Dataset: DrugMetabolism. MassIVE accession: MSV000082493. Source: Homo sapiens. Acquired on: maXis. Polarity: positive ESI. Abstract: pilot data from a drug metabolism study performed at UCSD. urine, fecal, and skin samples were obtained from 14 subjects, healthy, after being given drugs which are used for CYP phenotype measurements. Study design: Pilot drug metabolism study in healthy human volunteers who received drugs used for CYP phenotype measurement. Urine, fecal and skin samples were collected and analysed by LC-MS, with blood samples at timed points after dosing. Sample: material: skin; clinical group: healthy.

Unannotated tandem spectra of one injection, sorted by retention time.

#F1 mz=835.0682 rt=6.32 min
mass_to_charge = [173.077, 215.146, 253.216, 281.248, 302.213, 755.525, 832.088, 832.595, 833.097, 835.069]
intensity = [0.118, 0.071, 0.048, 0.180, 0.049, 0.073, 0.153, 0.167, 0.100, 1.000]

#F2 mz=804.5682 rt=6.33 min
mass_to_charge = [101.092, 117.089, 175.131, 186.123, 233.170, 244.169, 273.186, 281.248, 302.209, 679.458]
intensity = [0.500, 0.654, 0.643, 0.805, 0.502, 0.436, 0.560, 1.000, 0.604, 0.646]

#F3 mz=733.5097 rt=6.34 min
mass_to_charge = [117.088, 133.083, 175.131, 177.112, 227.199, 233.178, 255.229, 731.030, 731.530, 733.505]
intensity = [0.082, 0.089, 0.070, 0.080, 0.350, 0.078, 0.158, 0.090, 0.093, 1.000]

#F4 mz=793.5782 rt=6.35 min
mass_to_charge = [108.083, 117.088, 157.118, 175.131, 233.175, 281.248, 291.218, 790.547, 791.041, 791.545]
intensity = [0.425, 0.500, 0.359, 0.617, 1.000, 0.807, 0.303, 0.505, 0.315, 0.447]

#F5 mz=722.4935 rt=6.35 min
mass_to_charge = [439.206, 495.267, 551.328, 552.334, 607.392, 608.395, 663.454, 664.458, 665.460, 685.434]
intensity = [0.118, 0.179, 0.290, 0.095, 0.396, 0.191, 1.000, 0.497, 0.081, 0.108]

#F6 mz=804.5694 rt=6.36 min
mass_to_charge = [117.088, 175.131, 186.123, 215.146, 244.165, 389.251, 447.294, 679.458, 801.035, 801.547]
intensity = [0.592, 0.661, 0.745, 0.622, 0.910, 0.511, 0.662, 0.588, 1.000, 0.666]

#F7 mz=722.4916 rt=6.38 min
mass_to_charge = [439.202, 495.268, 551.328, 552.332, 607.392, 608.394, 663.454, 664.457, 665.460, 685.438]
intensity = [0.088, 0.213, 0.308, 0.104, 0.398, 0.181, 1.000, 0.589, 0.102, 0.141]

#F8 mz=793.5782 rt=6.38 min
mass_to_charge = [117.087, 137.104, 175.131, 204.153, 233.174, 262.196, 281.248, 291.217, 790.539, 791.045]
intensity = [0.622, 0.526, 1.000, 0.453, 0.868, 0.482, 0.707, 0.452, 0.731, 0.514]

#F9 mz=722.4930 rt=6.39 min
mass_to_charge = [439.203, 495.267, 551.329, 552.332, 607.391, 608.395, 663.453, 664.457, 665.459, 685.435]
intensity = [0.060, 0.138, 0.212, 0.082, 0.302, 0.156, 1.000, 0.539, 0.105, 0.096]

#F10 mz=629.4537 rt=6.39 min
mass_to_charge = [81.025, 115.108, 117.087, 173.153, 175.129, 185.133, 214.153, 231.199, 243.176, 272.196]
intensity = [0.457, 0.753, 0.434, 1.000, 0.281, 0.937, 0.728, 0.303, 0.842, 0.394]

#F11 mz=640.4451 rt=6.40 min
mass_to_charge = [101.095, 115.109, 173.151, 214.151, 243.176, 272.212, 637.526, 637.962, 638.476, 640.445]
intensity = [0.012, 0.024, 0.015, 0.014, 0.023, 0.012, 0.013, 0.028, 0.012, 1.000]

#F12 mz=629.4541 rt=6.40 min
mass_to_charge = [81.026, 115.108, 117.088, 173.152, 175.132, 185.132, 214.154, 231.196, 243.176, 272.196]
intensity = [0.471, 0.801, 0.346, 1.000, 0.204, 0.727, 0.919, 0.347, 0.640, 0.284]

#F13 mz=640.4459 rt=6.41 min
mass_to_charge = [115.108, 173.151, 214.153, 243.179, 272.194, 301.217, 411.362, 637.966, 638.474, 640.446]
intensity = [0.017, 0.028, 0.011, 0.011, 0.020, 0.008, 0.009, 0.025, 0.023, 1.000]

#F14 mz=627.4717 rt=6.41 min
mass_to_charge = [81.025, 115.108, 117.087, 173.151, 185.134, 214.154, 231.193, 243.176, 272.194, 624.036]
intensity = [0.438, 0.504, 0.328, 1.000, 0.433, 0.419, 0.317, 0.332, 0.239, 0.340]

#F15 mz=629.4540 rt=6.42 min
mass_to_charge = [81.026, 115.107, 117.087, 173.152, 175.132, 185.133, 214.154, 231.196, 243.175, 272.199]
intensity = [0.454, 0.669, 0.388, 0.985, 0.193, 0.564, 1.000, 0.385, 0.459, 0.194]

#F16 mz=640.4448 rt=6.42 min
mass_to_charge = [115.107, 173.153, 185.130, 214.153, 243.173, 272.194, 637.547, 637.973, 638.471, 640.446]
intensity = [0.023, 0.011, 0.008, 0.018, 0.013, 0.016, 0.007, 0.019, 0.017, 1.000]

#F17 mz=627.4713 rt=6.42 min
mass_to_charge = [81.026, 115.108, 117.088, 173.152, 185.133, 214.154, 231.196, 243.175, 272.195, 624.030]
intensity = [0.372, 0.727, 0.350, 1.000, 0.650, 0.762, 0.255, 0.395, 0.202, 0.289]

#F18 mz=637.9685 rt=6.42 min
mass_to_charge = [115.108, 173.151, 185.134, 214.153, 233.176, 243.177, 301.222, 635.460, 636.464, 637.967]
intensity = [0.731, 0.610, 0.271, 1.000, 0.199, 0.486, 0.279, 0.421, 0.196, 0.775]

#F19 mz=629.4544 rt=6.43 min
mass_to_charge = [81.026, 115.108, 117.088, 173.152, 175.130, 185.133, 214.153, 231.194, 243.175, 272.198]
intensity = [0.419, 0.794, 0.275, 0.893, 0.169, 0.704, 1.000, 0.248, 0.446, 0.180]

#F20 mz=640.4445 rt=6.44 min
mass_to_charge = [115.108, 173.153, 174.154, 185.133, 214.153, 272.188, 289.239, 637.973, 638.462, 640.445]
intensity = [0.014, 0.014, 0.005, 0.014, 0.022, 0.005, 0.007, 0.017, 0.016, 1.000]

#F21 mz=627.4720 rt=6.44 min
mass_to_charge = [81.026, 115.108, 117.088, 173.153, 185.133, 214.155, 231.195, 243.176, 272.199, 624.032]
intensity = [0.363, 0.596, 0.336, 1.000, 0.667, 0.654, 0.318, 0.345, 0.194, 0.233]

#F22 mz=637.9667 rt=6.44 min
mass_to_charge = [81.027, 115.108, 173.152, 185.132, 214.154, 243.176, 272.196, 617.449, 629.454, 637.970]
intensity = [0.219, 0.639, 0.672, 0.470, 0.428, 0.483, 0.233, 0.228, 0.304, 1.000]

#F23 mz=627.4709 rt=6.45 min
mass_to_charge = [81.026, 115.108, 117.087, 173.151, 175.130, 185.132, 214.154, 231.195, 243.176, 272.196]
intensity = [0.435, 0.720, 0.319, 0.924, 0.208, 0.646, 1.000, 0.291, 0.460, 0.300]

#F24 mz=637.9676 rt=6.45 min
mass_to_charge = [115.106, 117.086, 173.154, 214.156, 243.176, 272.196, 301.222, 629.950, 635.466, 637.963]
intensity = [0.292, 0.249, 1.000, 0.349, 0.457, 0.535, 0.224, 0.187, 0.185, 0.797]

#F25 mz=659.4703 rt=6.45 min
mass_to_charge = [115.108, 117.088, 173.152, 214.154, 439.199, 495.265, 496.267, 551.332, 607.393, 608.396]
intensity = [0.211, 0.162, 0.174, 0.152, 0.142, 0.674, 0.150, 0.667, 1.000, 0.214]

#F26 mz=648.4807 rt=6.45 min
mass_to_charge = [115.110, 117.088, 173.149, 175.130, 233.176, 337.104, 338.110, 645.469, 646.414, 646.938]
intensity = [0.223, 0.151, 0.215, 0.122, 0.109, 1.000, 0.195, 0.090, 0.128, 0.068]

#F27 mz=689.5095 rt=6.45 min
mass_to_charge = [117.089, 133.083, 227.199, 255.231, 256.235, 686.440, 686.799, 687.136, 687.471, 687.801]
intensity = [0.089, 0.091, 0.329, 0.308, 0.099, 0.726, 0.807, 1.000, 0.641, 0.389]

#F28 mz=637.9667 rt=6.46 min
mass_to_charge = [115.108, 173.152, 214.153, 231.196, 243.179, 272.199, 301.218, 635.447, 635.485, 637.969]
intensity = [0.428, 0.809, 0.970, 0.315, 0.739, 0.412, 0.366, 0.197, 0.181, 1.000]

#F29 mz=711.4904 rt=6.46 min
mass_to_charge = [177.115, 227.201, 228.207, 255.230, 265.169, 365.140, 366.140, 709.017, 709.520, 711.495]
intensity = [0.045, 0.299, 0.057, 0.086, 0.024, 0.043, 0.046, 0.154, 0.092, 1.000]

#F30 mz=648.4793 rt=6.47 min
mass_to_charge = [115.106, 117.088, 173.154, 175.130, 233.169, 337.105, 338.108, 645.472, 646.419, 646.463]
intensity = [0.134, 0.161, 0.202, 0.131, 0.074, 1.000, 0.137, 0.069, 0.076, 0.054]

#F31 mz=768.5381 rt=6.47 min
mass_to_charge = [87.041, 89.056, 133.080, 166.124, 253.213, 281.247, 282.250, 765.571, 766.498, 766.551]
intensity = [0.120, 0.126, 0.136, 0.128, 0.211, 1.000, 0.227, 0.185, 0.120, 0.254]

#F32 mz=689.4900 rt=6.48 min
mass_to_charge = [113.129, 227.200, 228.201, 255.232, 686.439, 686.800, 687.137, 687.469, 687.807, 689.481]
intensity = [0.069, 0.646, 0.139, 0.261, 0.273, 0.920, 1.000, 0.911, 0.395, 0.603]

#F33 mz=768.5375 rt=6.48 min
mass_to_charge = [89.054, 133.083, 175.131, 177.114, 253.215, 281.248, 765.588, 766.058, 766.554, 768.531]
intensity = [0.176, 0.143, 0.190, 0.142, 0.433, 0.816, 0.155, 0.397, 0.243, 1.000]

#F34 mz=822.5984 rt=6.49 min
mass_to_charge = [87.039, 99.076, 101.091, 108.081, 117.087, 157.120, 175.130, 233.176, 262.197, 291.218]
intensity = [0.343, 0.266, 0.475, 0.675, 0.740, 0.359, 1.000, 0.716, 0.327, 0.357]

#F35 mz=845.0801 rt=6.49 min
mass_to_charge = [215.143, 737.503, 841.607, 841.633, 841.909, 842.100, 842.248, 842.602, 843.576, 845.082]
intensity = [0.039, 0.037, 0.049, 0.057, 0.037, 0.116, 0.049, 0.068, 0.305, 1.000]

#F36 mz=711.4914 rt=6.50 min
mass_to_charge = [133.086, 177.109, 227.199, 228.207, 255.230, 365.136, 366.144, 709.011, 709.517, 711.493]
intensity = [0.045, 0.034, 0.130, 0.059, 0.076, 0.073, 0.051, 0.234, 0.210, 1.000]

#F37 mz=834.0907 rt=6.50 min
mass_to_charge = [117.087, 175.130, 186.122, 215.144, 233.176, 244.164, 273.188, 302.207, 679.461, 830.057]
intensity = [0.739, 0.590, 0.625, 0.595, 0.704, 0.881, 0.977, 0.610, 0.494, 1.000]

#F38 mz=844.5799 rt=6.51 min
mass_to_charge = [117.087, 269.245, 331.231, 795.534, 841.578, 841.920, 842.091, 842.256, 842.609, 844.580]
intensity = [0.020, 0.040, 0.024, 0.020, 0.033, 0.023, 0.058, 0.029, 0.044, 1.000]

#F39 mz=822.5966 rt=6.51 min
mass_to_charge = [108.082, 115.071, 117.088, 137.103, 175.131, 204.153, 233.173, 262.195, 291.217, 349.257]
intensity = [0.391, 0.320, 0.535, 0.511, 0.710, 0.272, 1.000, 0.396, 0.445, 0.227]

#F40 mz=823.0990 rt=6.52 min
mass_to_charge = [108.082, 117.087, 137.102, 157.121, 166.126, 175.130, 204.155, 233.175, 262.197, 291.216]
intensity = [0.615, 0.863, 0.384, 0.285, 0.419, 1.000, 0.673, 0.996, 0.472, 0.348]

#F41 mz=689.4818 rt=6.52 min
mass_to_charge = [175.130, 177.112, 227.200, 255.234, 686.801, 687.003, 687.134, 687.467, 687.802, 689.480]
intensity = [0.142, 0.079, 0.386, 0.103, 0.300, 0.143, 0.403, 0.240, 0.155, 1.000]

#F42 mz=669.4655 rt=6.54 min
mass_to_charge = [117.087, 133.084, 137.103, 195.144, 227.199, 228.204, 255.233, 667.467, 667.550, 669.466]
intensity = [0.090, 0.079, 0.061, 0.090, 0.399, 0.092, 0.273, 0.164, 0.156, 1.000]

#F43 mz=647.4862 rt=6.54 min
mass_to_charge = [115.108, 117.088, 157.120, 174.155, 175.131, 233.173, 255.233, 337.104, 338.109, 645.456]
intensity = [0.178, 0.241, 0.061, 0.052, 0.229, 0.098, 0.112, 1.000, 0.125, 0.136]

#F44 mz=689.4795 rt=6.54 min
mass_to_charge = [87.038, 117.085, 227.199, 255.229, 686.802, 687.006, 687.137, 687.471, 687.800, 689.479]
intensity = [0.073, 0.082, 0.182, 0.073, 0.138, 0.074, 0.258, 0.275, 0.088, 1.000]

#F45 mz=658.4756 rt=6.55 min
mass_to_charge = [81.026, 115.107, 117.087, 173.151, 185.133, 214.155, 231.194, 243.172, 272.198, 289.240]
intensity = [0.608, 0.773, 0.334, 1.000, 0.557, 0.530, 0.612, 0.344, 0.214, 0.252]

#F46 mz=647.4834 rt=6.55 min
mass_to_charge = [101.090, 115.110, 117.087, 173.151, 174.153, 175.132, 233.176, 255.227, 291.216, 337.105]
intensity = [0.093, 0.189, 0.548, 0.250, 0.075, 0.279, 0.135, 0.107, 0.092, 1.000]

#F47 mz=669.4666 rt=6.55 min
mass_to_charge = [81.024, 117.085, 173.152, 175.129, 177.113, 227.197, 255.227, 667.471, 667.551, 669.466]
intensity = [0.039, 0.057, 0.040, 0.041, 0.050, 0.110, 0.074, 0.165, 0.058, 1.000]

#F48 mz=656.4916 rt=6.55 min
mass_to_charge = [81.027, 115.107, 117.088, 173.153, 185.133, 214.152, 243.176, 255.230, 272.198, 411.361]
intensity = [0.328, 1.000, 0.742, 0.871, 0.854, 0.995, 0.707, 0.351, 0.308, 0.328]

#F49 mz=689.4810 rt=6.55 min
mass_to_charge = [117.089, 166.125, 227.200, 255.230, 686.799, 687.006, 687.134, 687.467, 687.503, 689.481]
intensity = [0.096, 0.088, 0.263, 0.087, 0.270, 0.162, 0.316, 0.176, 0.137, 1.000]

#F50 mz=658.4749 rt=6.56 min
mass_to_charge = [81.026, 115.108, 117.087, 173.151, 175.131, 185.132, 214.156, 231.192, 243.175, 272.196]
intensity = [0.419, 0.642, 0.342, 1.000, 0.233, 0.590, 0.784, 0.290, 0.479, 0.340]

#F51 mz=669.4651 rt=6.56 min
mass_to_charge = [173.151, 175.131, 177.111, 214.155, 227.196, 255.234, 666.989, 667.471, 667.540, 669.465]
intensity = [0.029, 0.018, 0.021, 0.020, 0.075, 0.033, 0.022, 0.183, 0.027, 1.000]

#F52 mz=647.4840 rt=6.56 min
mass_to_charge = [101.092, 115.070, 115.107, 117.087, 173.153, 175.131, 233.174, 255.231, 291.215, 337.105]
intensity = [0.147, 0.184, 0.518, 1.000, 0.669, 0.871, 0.285, 0.186, 0.159, 0.904]

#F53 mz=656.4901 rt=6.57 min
mass_to_charge = [81.027, 115.109, 173.153, 185.134, 214.155, 231.194, 233.178, 243.174, 255.230, 272.198]
intensity = [0.234, 0.851, 1.000, 0.646, 0.928, 0.466, 0.368, 0.427, 0.259, 0.316]

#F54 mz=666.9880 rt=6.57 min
mass_to_charge = [108.082, 117.090, 175.131, 227.200, 255.233, 272.199, 495.272, 664.988, 665.480, 666.989]
intensity = [0.429, 0.546, 0.372, 1.000, 0.478, 0.424, 0.374, 0.327, 0.507, 0.655]

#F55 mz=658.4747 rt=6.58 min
mass_to_charge = [81.025, 115.108, 117.088, 173.152, 185.132, 214.154, 231.194, 233.175, 243.175, 272.198]
intensity = [0.446, 0.599, 0.325, 1.000, 0.583, 0.870, 0.394, 0.255, 0.486, 0.354]

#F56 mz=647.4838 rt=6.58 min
mass_to_charge = [115.072, 115.108, 117.087, 173.152, 174.152, 175.132, 233.174, 255.231, 291.215, 337.104]
intensity = [0.130, 0.658, 1.000, 0.760, 0.084, 0.540, 0.310, 0.198, 0.155, 0.528]

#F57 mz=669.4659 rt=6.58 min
mass_to_charge = [173.154, 177.113, 185.133, 214.155, 227.197, 243.172, 666.987, 667.469, 667.541, 669.465]
intensity = [0.038, 0.019, 0.015, 0.029, 0.045, 0.021, 0.036, 0.159, 0.023, 1.000]

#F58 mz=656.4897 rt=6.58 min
mass_to_charge = [81.026, 115.108, 117.087, 173.152, 185.133, 214.155, 231.195, 233.173, 243.175, 272.198]
intensity = [0.312, 0.606, 0.281, 1.000, 0.484, 0.518, 0.291, 0.118, 0.178, 0.121]

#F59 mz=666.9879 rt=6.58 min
mass_to_charge = [117.087, 173.149, 214.155, 227.200, 255.229, 607.395, 658.973, 663.472, 664.463, 666.986]
intensity = [0.531, 0.449, 0.510, 1.000, 0.331, 0.290, 0.298, 0.286, 0.335, 0.396]

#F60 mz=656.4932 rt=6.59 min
mass_to_charge = [81.025, 115.108, 117.088, 173.151, 185.133, 214.154, 231.194, 233.175, 243.175, 272.196]
intensity = [0.349, 0.626, 0.331, 0.927, 0.496, 1.000, 0.217, 0.170, 0.409, 0.193]

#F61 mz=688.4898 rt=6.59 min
mass_to_charge = [101.093, 115.108, 117.087, 173.152, 175.131, 185.133, 227.204, 233.181, 685.430, 686.795]
intensity = [0.396, 0.747, 0.658, 0.969, 0.458, 0.560, 0.760, 0.476, 0.525, 1.000]

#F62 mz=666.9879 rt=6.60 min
mass_to_charge = [108.084, 115.108, 117.089, 173.152, 214.153, 227.198, 233.176, 243.177, 664.467, 666.987]
intensity = [0.326, 0.566, 0.396, 0.290, 0.663, 0.637, 0.306, 0.462, 0.303, 1.000]

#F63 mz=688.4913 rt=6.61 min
mass_to_charge = [99.076, 108.082, 115.107, 117.089, 173.152, 175.131, 214.157, 227.198, 233.180, 283.267]
intensity = [0.416, 0.322, 1.000, 0.935, 0.935, 0.481, 0.734, 0.672, 0.445, 0.384]

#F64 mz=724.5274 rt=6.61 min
mass_to_charge = [117.087, 175.131, 177.110, 253.220, 281.247, 282.251, 495.274, 551.330, 608.383, 663.452]
intensity = [0.294, 0.175, 0.218, 0.179, 1.000, 0.198, 0.183, 0.197, 0.191, 0.744]

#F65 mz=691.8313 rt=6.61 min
mass_to_charge = [115.109, 117.088, 173.152, 175.130, 185.133, 214.156, 233.176, 243.174, 689.481, 689.984]
intensity = [0.673, 0.214, 0.483, 0.255, 0.222, 0.292, 0.211, 0.228, 0.942, 1.000]

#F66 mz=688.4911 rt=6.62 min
mass_to_charge = [81.025, 108.083, 115.108, 117.089, 137.103, 166.125, 173.151, 175.132, 233.172, 686.796]
intensity = [0.303, 0.324, 0.453, 0.716, 0.297, 0.297, 1.000, 0.374, 0.450, 0.384]

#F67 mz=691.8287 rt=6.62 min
mass_to_charge = [101.092, 115.110, 117.087, 166.126, 173.150, 175.133, 195.145, 243.176, 689.480, 689.987]
intensity = [0.202, 0.344, 0.560, 0.228, 0.490, 0.397, 0.220, 0.271, 1.000, 0.823]

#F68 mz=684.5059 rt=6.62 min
mass_to_charge = [99.076, 108.082, 115.072, 117.087, 137.102, 173.152, 175.132, 227.202, 233.175, 338.113]
intensity = [0.310, 0.298, 0.215, 0.762, 0.355, 0.531, 1.000, 0.182, 0.597, 0.211]

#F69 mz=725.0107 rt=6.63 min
mass_to_charge = [117.087, 175.128, 177.117, 281.249, 551.332, 607.393, 663.454, 664.452, 722.532, 725.001]
intensity = [0.301, 0.190, 0.212, 0.817, 0.204, 0.180, 0.505, 0.221, 0.284, 1.000]

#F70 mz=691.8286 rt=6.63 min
mass_to_charge = [108.080, 117.089, 137.104, 173.153, 175.132, 214.157, 233.175, 291.215, 689.487, 689.981]
intensity = [0.223, 0.492, 0.284, 0.456, 0.280, 0.318, 0.159, 0.174, 1.000, 0.442]

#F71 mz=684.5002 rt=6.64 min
mass_to_charge = [108.083, 115.070, 117.088, 137.104, 173.153, 175.129, 233.174, 281.252, 366.144, 367.148]
intensity = [0.685, 0.435, 1.000, 0.532, 0.406, 0.828, 0.425, 0.289, 0.344, 0.270]

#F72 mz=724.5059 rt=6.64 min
mass_to_charge = [117.084, 175.129, 253.218, 281.249, 607.391, 663.449, 664.444, 722.024, 722.524, 724.502]
intensity = [0.180, 0.121, 0.108, 0.317, 0.103, 0.200, 0.119, 0.150, 0.177, 1.000]

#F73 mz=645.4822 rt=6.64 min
mass_to_charge = [99.076, 101.093, 115.108, 117.087, 173.153, 175.130, 227.199, 233.174, 255.231, 291.215]
intensity = [0.107, 0.185, 0.754, 1.000, 0.704, 0.662, 0.177, 0.322, 0.193, 0.189]

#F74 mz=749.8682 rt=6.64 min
mass_to_charge = [117.089, 133.082, 195.148, 255.234, 281.250, 283.267, 746.514, 747.019, 747.521, 748.014]
intensity = [0.070, 0.099, 0.113, 0.052, 0.058, 0.163, 1.000, 0.825, 0.446, 0.235]

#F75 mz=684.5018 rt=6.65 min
mass_to_charge = [87.040, 99.075, 108.082, 115.070, 117.088, 157.120, 175.130, 233.173, 349.257, 366.140]
intensity = [0.249, 0.308, 0.379, 0.316, 0.911, 0.226, 1.000, 0.435, 0.257, 0.228]

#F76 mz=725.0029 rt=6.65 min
mass_to_charge = [253.220, 255.232, 281.249, 551.323, 607.390, 663.456, 664.458, 722.013, 722.522, 725.003]
intensity = [0.164, 0.124, 0.315, 0.159, 0.151, 0.217, 0.188, 0.172, 0.142, 1.000]

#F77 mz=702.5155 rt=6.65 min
mass_to_charge = [115.075, 117.087, 177.111, 281.246, 365.137, 438.287, 438.788, 496.332, 699.546, 700.001]
intensity = [0.279, 0.286, 0.341, 1.000, 0.486, 0.417, 0.272, 0.362, 0.569, 0.293]

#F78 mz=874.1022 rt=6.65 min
mass_to_charge = [215.145, 273.186, 309.276, 870.619, 871.112, 871.586, 871.632, 872.160, 872.591, 874.100]
intensity = [0.052, 0.049, 0.077, 0.060, 0.148, 0.051, 0.072, 0.051, 0.483, 1.000]

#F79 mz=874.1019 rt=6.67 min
mass_to_charge = [186.121, 217.101, 244.165, 302.707, 329.197, 871.117, 871.624, 872.139, 872.590, 874.100]
intensity = [0.064, 0.042, 0.043, 0.041, 0.040, 0.073, 0.072, 0.044, 0.305, 1.000]

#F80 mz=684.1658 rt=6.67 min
mass_to_charge = [108.080, 117.088, 137.103, 166.124, 175.132, 204.151, 233.175, 234.180, 255.228, 281.249]
intensity = [0.442, 0.724, 0.303, 0.201, 1.000, 0.201, 0.643, 0.239, 0.220, 0.179]

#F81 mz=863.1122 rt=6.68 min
mass_to_charge = [117.088, 175.131, 186.123, 215.143, 244.164, 273.188, 331.221, 505.339, 679.473, 859.078]
intensity = [0.614, 0.534, 1.000, 0.644, 0.994, 0.711, 0.568, 0.501, 0.555, 0.846]

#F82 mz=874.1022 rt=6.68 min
mass_to_charge = [186.125, 295.263, 505.328, 870.563, 871.054, 871.109, 871.624, 872.126, 872.595, 874.104]
intensity = [0.032, 0.091, 0.047, 0.033, 0.030, 0.096, 0.096, 0.051, 0.425, 1.000]

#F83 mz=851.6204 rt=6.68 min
mass_to_charge = [99.078, 108.079, 115.071, 117.088, 157.119, 175.131, 204.152, 233.171, 262.195, 291.217]
intensity = [0.221, 0.225, 0.233, 0.597, 0.293, 1.000, 0.311, 0.460, 0.485, 0.632]

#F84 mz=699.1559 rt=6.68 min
mass_to_charge = [117.089, 133.085, 175.132, 177.114, 247.827, 281.247, 283.264, 409.269, 696.795, 697.461]
intensity = [0.508, 0.413, 0.475, 0.351, 0.335, 1.000, 0.454, 0.442, 0.384, 0.401]

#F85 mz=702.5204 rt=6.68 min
mass_to_charge = [133.082, 281.249, 282.255, 283.270, 325.222, 365.135, 438.287, 467.312, 698.988, 699.486]
intensity = [0.488, 1.000, 0.365, 0.342, 0.379, 0.675, 0.330, 0.477, 0.517, 0.480]

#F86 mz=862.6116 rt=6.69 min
mass_to_charge = [175.129, 186.122, 215.145, 244.163, 273.187, 302.207, 447.292, 563.376, 858.576, 859.079]
intensity = [0.746, 0.532, 0.540, 0.555, 1.000, 0.910, 0.566, 0.501, 0.730, 0.928]

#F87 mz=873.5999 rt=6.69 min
mass_to_charge = [117.088, 186.124, 273.186, 505.329, 563.376, 679.461, 737.508, 871.127, 871.637, 873.601]
intensity = [0.027, 0.040, 0.024, 0.021, 0.033, 0.022, 0.026, 0.037, 0.052, 1.000]

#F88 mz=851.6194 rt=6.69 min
mass_to_charge = [108.081, 115.072, 117.087, 137.104, 157.121, 175.131, 204.150, 233.174, 262.194, 291.217]
intensity = [0.294, 0.238, 0.413, 0.224, 0.207, 1.000, 0.269, 0.876, 0.194, 0.369]

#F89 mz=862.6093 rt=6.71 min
mass_to_charge = [101.092, 117.087, 175.131, 186.122, 215.144, 244.165, 273.185, 505.334, 858.579, 859.080]
intensity = [0.464, 0.931, 0.562, 0.602, 0.844, 0.967, 1.000, 0.462, 0.668, 0.792]

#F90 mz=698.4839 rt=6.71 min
mass_to_charge = [186.122, 253.215, 267.176, 281.251, 351.221, 380.241, 409.270, 467.305, 696.504, 698.486]
intensity = [0.122, 0.099, 0.166, 0.116, 0.099, 0.096, 0.099, 0.138, 0.111, 1.000]

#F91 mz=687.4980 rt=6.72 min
mass_to_charge = [81.027, 99.074, 108.081, 115.109, 117.087, 137.104, 173.151, 175.130, 214.155, 233.173]
intensity = [0.286, 0.291, 0.530, 0.327, 1.000, 0.409, 0.332, 0.889, 0.276, 0.542]

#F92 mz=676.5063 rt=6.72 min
mass_to_charge = [115.109, 117.088, 173.153, 175.134, 233.175, 281.245, 291.211, 337.106, 365.136, 366.138]
intensity = [0.164, 0.389, 0.234, 0.109, 0.230, 0.230, 0.092, 0.438, 1.000, 0.111]

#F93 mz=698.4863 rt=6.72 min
mass_to_charge = [117.086, 175.132, 267.178, 281.251, 342.218, 409.263, 467.813, 696.009, 696.525, 698.488]
intensity = [0.065, 0.061, 0.054, 0.077, 0.058, 0.065, 0.058, 0.081, 0.058, 1.000]

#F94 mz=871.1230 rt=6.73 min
mass_to_charge = [115.069, 117.086, 175.132, 206.138, 563.375, 621.412, 853.556, 867.626, 869.146, 871.126]
intensity = [0.312, 0.312, 0.365, 0.394, 0.438, 0.418, 0.312, 0.442, 0.322, 1.000]

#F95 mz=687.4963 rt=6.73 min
mass_to_charge = [108.082, 115.109, 117.088, 137.105, 166.126, 173.152, 175.131, 185.132, 214.156, 233.173]
intensity = [0.518, 0.580, 1.000, 0.484, 0.411, 0.748, 0.934, 0.436, 0.437, 0.641]

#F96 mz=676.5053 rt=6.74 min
mass_to_charge = [115.108, 117.088, 173.152, 175.132, 233.176, 234.178, 281.249, 337.106, 365.135, 366.141]
intensity = [0.474, 0.823, 0.671, 0.432, 0.197, 0.096, 0.113, 0.527, 1.000, 0.206]

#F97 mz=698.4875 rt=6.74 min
mass_to_charge = [117.086, 215.142, 243.174, 244.165, 247.830, 267.177, 467.310, 696.007, 696.507, 698.488]
intensity = [0.059, 0.048, 0.051, 0.049, 0.048, 0.051, 0.054, 0.047, 0.059, 1.000]

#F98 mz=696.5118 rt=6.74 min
mass_to_charge = [175.130, 186.124, 214.149, 380.246, 409.276, 438.288, 467.314, 525.343, 679.459, 696.513]
intensity = [0.800, 0.914, 0.567, 0.995, 0.584, 0.713, 0.627, 0.595, 0.584, 1.000]

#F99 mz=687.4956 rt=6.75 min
mass_to_charge = [99.077, 108.082, 115.108, 117.087, 173.152, 175.131, 185.132, 214.154, 233.174, 243.177]
intensity = [0.362, 0.479, 0.501, 1.000, 0.751, 0.702, 0.489, 0.638, 0.700, 0.435]

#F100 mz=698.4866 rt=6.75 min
mass_to_charge = [99.077, 117.087, 186.122, 231.195, 233.172, 267.178, 380.252, 696.012, 696.510, 698.486]
intensity = [0.025, 0.030, 0.028, 0.023, 0.022, 0.028, 0.022, 0.054, 0.054, 1.000]
